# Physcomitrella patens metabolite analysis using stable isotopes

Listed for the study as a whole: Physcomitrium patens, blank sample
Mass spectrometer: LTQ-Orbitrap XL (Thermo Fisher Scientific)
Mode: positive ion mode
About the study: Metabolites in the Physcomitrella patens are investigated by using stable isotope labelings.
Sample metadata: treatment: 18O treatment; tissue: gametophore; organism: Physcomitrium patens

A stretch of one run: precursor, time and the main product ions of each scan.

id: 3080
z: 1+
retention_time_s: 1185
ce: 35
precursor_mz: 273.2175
112.1088=5776; 113.1219=537; 130.1594=6948; 132.1143=5806; 168.0400=1736; 168.9464=349
186.0517=10000; 187.1584=718; 196.0256=640; 214.1347=1022; 228.2591=792; 254.1428=413
255.1414=1078; 256.1855=616

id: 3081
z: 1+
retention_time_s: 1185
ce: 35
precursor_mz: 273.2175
112.1158=5889; 130.0883=7363; 131.1319=1345; 132.1115=5454; 133.1445=1267; 168.0294=1569
169.1382=538; 186.1028=10000; 187.2058=2476; 196.0949=2042; 214.0932=814; 227.2661=5903
228.2514=2678; 256.2480=552

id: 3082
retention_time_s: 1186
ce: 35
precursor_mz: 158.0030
107.0519=2991; 117.0112=10000

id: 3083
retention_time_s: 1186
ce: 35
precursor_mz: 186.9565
88.0903=377; 97.0381=1567; 115.0126=2993; 125.0681=2460; 129.0181=969; 143.0625=1978
145.9796=10000; 163.9316=1041; 169.1990=448

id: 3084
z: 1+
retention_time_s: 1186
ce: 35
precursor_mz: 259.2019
101.0038=687; 111.1148=559; 125.1449=745; 147.1042=1635; 151.1981=619; 180.9982=875
185.1668=637; 196.1373=724; 199.1456=1235; 212.9886=1815; 217.7821=5293; 237.2647=801
241.2597=10000; 242.1657=1418

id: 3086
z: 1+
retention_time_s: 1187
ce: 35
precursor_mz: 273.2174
112.1433=7090; 130.1129=8335; 132.1379=6440; 167.9845=1866; 172.2057=774; 174.1608=712
186.0459=10000; 187.1895=1365; 196.0904=1318; 214.2234=1493; 227.1601=7930; 228.2602=2169
254.0647=1477; 255.1676=2134

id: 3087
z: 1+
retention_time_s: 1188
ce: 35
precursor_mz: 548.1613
231.1336=351; 377.1642=2544; 395.0450=10000; 476.9711=352; 494.9407=923; 512.3986=998
513.0342=2834; 529.5220=346; 530.5807=2435

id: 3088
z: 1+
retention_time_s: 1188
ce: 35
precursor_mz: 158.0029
107.0514=2915; 117.0171=10000

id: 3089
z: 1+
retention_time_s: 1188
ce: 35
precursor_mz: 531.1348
213.2075=799; 290.9188=807; 394.3373=1979; 395.1584=10000; 401.0806=1571; 487.2501=1274
493.8878=733; 494.9706=3555; 502.4433=3398; 503.3823=2656; 512.7139=9688; 513.5152=2620
514.6543=781; 522.2073=1870

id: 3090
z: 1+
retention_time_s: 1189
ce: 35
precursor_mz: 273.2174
113.1401=2529; 131.1627=2971; 132.1402=4810; 168.0664=679; 186.1125=6885; 187.0609=4302
196.1598=10000; 215.0323=704; 227.2556=4365; 228.1934=7520; 232.0664=806; 233.0755=2001
256.0417=6860; 257.2386=974

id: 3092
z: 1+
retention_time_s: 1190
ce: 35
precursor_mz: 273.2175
86.1213=7085; 112.1442=5352; 130.0944=7891; 168.1473=1736; 172.1849=691; 186.0416=10000
187.1642=1317; 196.1476=3472; 214.1216=1221; 227.1915=7051; 228.2547=1992; 231.9665=1002
254.1616=2433; 255.1448=5044

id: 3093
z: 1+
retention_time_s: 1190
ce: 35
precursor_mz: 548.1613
282.7875=1318; 377.0978=2048; 395.0219=10000; 476.8856=490; 494.9446=965; 512.9522=4556
530.0391=818; 530.8405=1479

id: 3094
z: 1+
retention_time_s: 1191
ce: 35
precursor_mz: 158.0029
107.0735=2944; 116.9888=10000

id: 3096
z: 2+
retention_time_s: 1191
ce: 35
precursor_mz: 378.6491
318.1458=479; 364.6493=2028; 369.6724=10000

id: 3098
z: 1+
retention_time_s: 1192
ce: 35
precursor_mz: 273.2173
130.1740=6675; 132.0865=6499; 168.1792=2117; 174.1864=1793; 186.0888=9961; 196.1173=7383
227.1757=9019; 228.2066=5605; 231.0192=2883; 231.9933=3401; 232.9408=1770; 254.1638=3975
255.1572=10000; 256.0856=2152

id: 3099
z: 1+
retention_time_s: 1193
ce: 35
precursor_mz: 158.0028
106.9850=2749; 117.0256=10000

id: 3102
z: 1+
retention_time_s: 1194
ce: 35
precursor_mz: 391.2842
149.1368=10000; 167.0326=2444; 260.0999=943; 261.1054=673; 278.8999=3372; 355.2723=397
372.6939=308; 373.2950=459; 382.3290=377

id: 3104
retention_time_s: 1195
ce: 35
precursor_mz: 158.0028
95.0098=305; 97.0285=4468; 107.0544=2837; 115.0065=770; 117.0020=10000; 118.0199=509
128.9823=417; 139.0909=496

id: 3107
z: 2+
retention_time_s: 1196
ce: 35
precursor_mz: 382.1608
320.2141=1415; 338.1933=10000; 367.5027=449

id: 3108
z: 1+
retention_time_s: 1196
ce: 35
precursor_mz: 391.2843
149.0707=10000; 167.0980=2058; 259.7973=316; 261.1749=442; 279.0078=2761; 331.1910=314
372.9391=770; 381.7927=651

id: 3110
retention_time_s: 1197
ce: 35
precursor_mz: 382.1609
320.2480=1437; 321.2850=328; 338.2401=10000; 339.1902=1808

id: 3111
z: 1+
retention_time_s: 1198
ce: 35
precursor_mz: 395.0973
126.9459=733; 147.0711=7085; 187.0741=654; 189.1697=479; 213.0518=784; 231.0763=10000
248.8735=682; 255.1236=1532; 273.0999=2097; 291.1697=460; 359.0906=564; 376.4250=749
377.1092=1808; 386.1437=562

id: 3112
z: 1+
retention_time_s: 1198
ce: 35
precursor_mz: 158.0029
107.0259=2639; 116.9666=10000

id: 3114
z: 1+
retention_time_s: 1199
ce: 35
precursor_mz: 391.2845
149.0568=10000; 167.1229=2625; 259.7684=557; 278.9573=3037

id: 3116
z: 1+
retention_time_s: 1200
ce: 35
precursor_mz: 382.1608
320.2386=1614; 321.1677=310; 338.1902=10000; 339.2453=1748

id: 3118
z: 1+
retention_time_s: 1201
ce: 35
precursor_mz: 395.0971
127.1376=776; 145.0097=563; 147.1487=6963; 187.2089=793; 213.0371=719; 231.0021=10000
249.0009=1042; 255.1634=1228; 273.1318=1825; 358.9876=578; 376.2018=1194; 376.9794=2272
385.4407=1072; 386.1385=612

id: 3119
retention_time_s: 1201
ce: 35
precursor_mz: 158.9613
77.0912=982; 97.0408=10000; 100.9452=302; 107.0965=341; 115.0830=1887; 117.1194=1058
118.0354=1022; 128.9939=928; 141.0094=415

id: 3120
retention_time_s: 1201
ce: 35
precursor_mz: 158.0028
107.0213=2913; 117.0521=10000

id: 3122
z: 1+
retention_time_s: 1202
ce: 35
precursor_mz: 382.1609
320.1991=1847; 321.2742=321; 338.2497=10000; 339.2001=1740

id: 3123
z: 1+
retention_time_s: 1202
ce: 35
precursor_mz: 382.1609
320.2975=1718; 338.2512=10000; 339.2082=1682

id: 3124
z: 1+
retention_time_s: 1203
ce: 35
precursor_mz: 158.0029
106.9789=2769; 116.9878=10000

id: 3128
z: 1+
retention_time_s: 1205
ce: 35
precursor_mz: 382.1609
320.2155=1661; 321.1896=345; 338.1856=10000; 339.2126=1887

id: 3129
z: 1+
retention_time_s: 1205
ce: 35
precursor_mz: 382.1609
320.2372=1437; 321.2273=352; 338.2529=10000; 339.2101=1687

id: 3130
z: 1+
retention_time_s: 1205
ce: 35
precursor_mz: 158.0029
107.0883=2517; 117.0281=10000

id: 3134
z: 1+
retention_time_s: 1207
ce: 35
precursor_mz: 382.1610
320.2769=1880; 321.2559=345; 338.2093=10000; 339.1960=1840

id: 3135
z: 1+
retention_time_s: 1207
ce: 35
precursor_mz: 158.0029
107.0062=2698; 117.0303=10000

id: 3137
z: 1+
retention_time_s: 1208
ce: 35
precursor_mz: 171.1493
59.0585=410; 107.1151=377; 113.1020=381; 129.0735=1064; 130.0766=3235; 135.0663=2150
139.1066=457; 142.9660=1423; 149.9813=317; 153.1318=10000

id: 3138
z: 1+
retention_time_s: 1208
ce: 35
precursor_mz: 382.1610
320.2018=1642; 321.2596=407; 338.2368=10000; 339.2300=2272

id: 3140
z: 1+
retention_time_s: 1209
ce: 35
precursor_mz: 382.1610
320.2241=1786; 321.2270=357; 338.1949=10000; 339.2398=1909

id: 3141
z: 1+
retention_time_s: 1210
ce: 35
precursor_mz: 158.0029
107.0433=2830; 116.9945=10000; 141.1688=312

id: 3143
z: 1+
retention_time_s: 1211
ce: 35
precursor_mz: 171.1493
73.0898=2925; 83.0874=912; 92.8609=990; 95.1258=458; 113.0845=488; 125.1335=1689
129.1699=412; 130.0547=3064; 143.1428=2603; 151.1412=426; 153.1464=10000; 158.9039=320
161.9357=334

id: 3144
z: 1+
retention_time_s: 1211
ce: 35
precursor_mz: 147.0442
93.1249=455; 102.1162=716; 106.0835=10000; 119.9151=919; 120.9667=654; 124.1128=1366
127.1061=1584; 131.9017=583; 134.9379=3940; 138.0968=809

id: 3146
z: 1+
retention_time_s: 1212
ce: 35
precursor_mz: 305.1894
198.1441=10000; 199.1852=1011; 246.0784=6641; 247.1433=898; 287.0059=430

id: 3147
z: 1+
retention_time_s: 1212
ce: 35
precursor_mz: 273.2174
84.0784=767; 115.0387=592; 120.1518=546; 129.9824=926; 193.8848=623; 213.0035=564
216.1166=657; 217.2057=606; 227.2805=809; 231.2902=1173; 232.0089=2634; 250.1403=932
255.1128=10000; 258.0827=686

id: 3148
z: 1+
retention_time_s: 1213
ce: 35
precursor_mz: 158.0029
107.0406=2642; 117.0219=10000

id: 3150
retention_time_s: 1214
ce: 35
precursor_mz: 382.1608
320.2627=1742; 338.1949=10000; 367.7034=819

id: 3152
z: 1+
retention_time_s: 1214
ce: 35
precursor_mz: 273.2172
130.1383=1265; 196.1666=7861; 211.0829=1202; 214.2336=1561; 216.1905=999; 226.2304=1047
227.2181=2100; 231.1895=3013; 231.9765=2822; 232.9864=1860; 251.2198=959; 254.1165=6821
255.0622=10000; 256.0829=2659

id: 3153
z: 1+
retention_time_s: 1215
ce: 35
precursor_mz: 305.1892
198.1440=10000; 246.0885=7153

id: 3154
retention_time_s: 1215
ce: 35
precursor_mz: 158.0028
107.0104=2646; 117.0349=10000

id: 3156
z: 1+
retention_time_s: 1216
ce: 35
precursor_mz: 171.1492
89.1124=10000; 130.0363=509; 153.1994=649

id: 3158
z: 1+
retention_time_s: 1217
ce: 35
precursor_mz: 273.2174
186.2120=1011; 196.2173=7422; 211.2285=1176; 213.7577=937; 226.1201=1859; 227.0954=2198
228.1172=1587; 231.1041=2181; 231.9453=3801; 233.0071=1226; 254.1483=3352; 255.0325=10000
256.1715=2374; 262.9916=892

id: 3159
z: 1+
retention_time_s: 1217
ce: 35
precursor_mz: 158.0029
107.0282=2578; 116.9877=10000

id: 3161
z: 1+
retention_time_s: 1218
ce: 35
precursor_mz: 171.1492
97.0952=309; 101.0705=1176; 115.1391=358; 125.1328=1337; 129.9884=9102; 135.1606=1088
143.1275=2432; 153.1564=10000; 156.0611=368

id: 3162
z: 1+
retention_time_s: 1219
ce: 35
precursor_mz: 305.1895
198.1505=10000; 246.0392=7329; 287.0133=684

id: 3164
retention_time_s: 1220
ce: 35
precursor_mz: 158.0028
97.0343=4426; 107.1022=2754; 115.0513=734; 116.9859=10000; 117.9970=551; 128.9351=367
141.1131=417

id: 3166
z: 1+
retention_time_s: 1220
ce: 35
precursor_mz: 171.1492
72.1025=1714; 89.1204=10000; 153.1913=513

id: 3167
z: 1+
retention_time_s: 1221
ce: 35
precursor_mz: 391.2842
149.0252=10000; 166.9975=2325; 260.1464=812; 260.9060=414; 278.9231=2505; 319.7991=483
338.0959=463; 355.8219=939; 372.8257=490

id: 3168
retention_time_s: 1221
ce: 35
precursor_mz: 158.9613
97.0511=10000; 100.9214=305; 115.0822=1852; 117.0753=905; 118.0132=1078; 129.0749=784

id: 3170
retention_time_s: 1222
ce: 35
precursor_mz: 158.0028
97.0192=4299; 107.0429=2678; 115.0995=723; 117.0150=10000; 118.0695=472; 129.0714=396
139.0498=451; 141.1115=318

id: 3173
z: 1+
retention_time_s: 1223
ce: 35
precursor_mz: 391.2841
149.1353=10000; 167.0562=2065; 278.9344=3650; 285.0080=410; 319.9199=783; 337.2966=321
338.0087=810; 355.7500=738
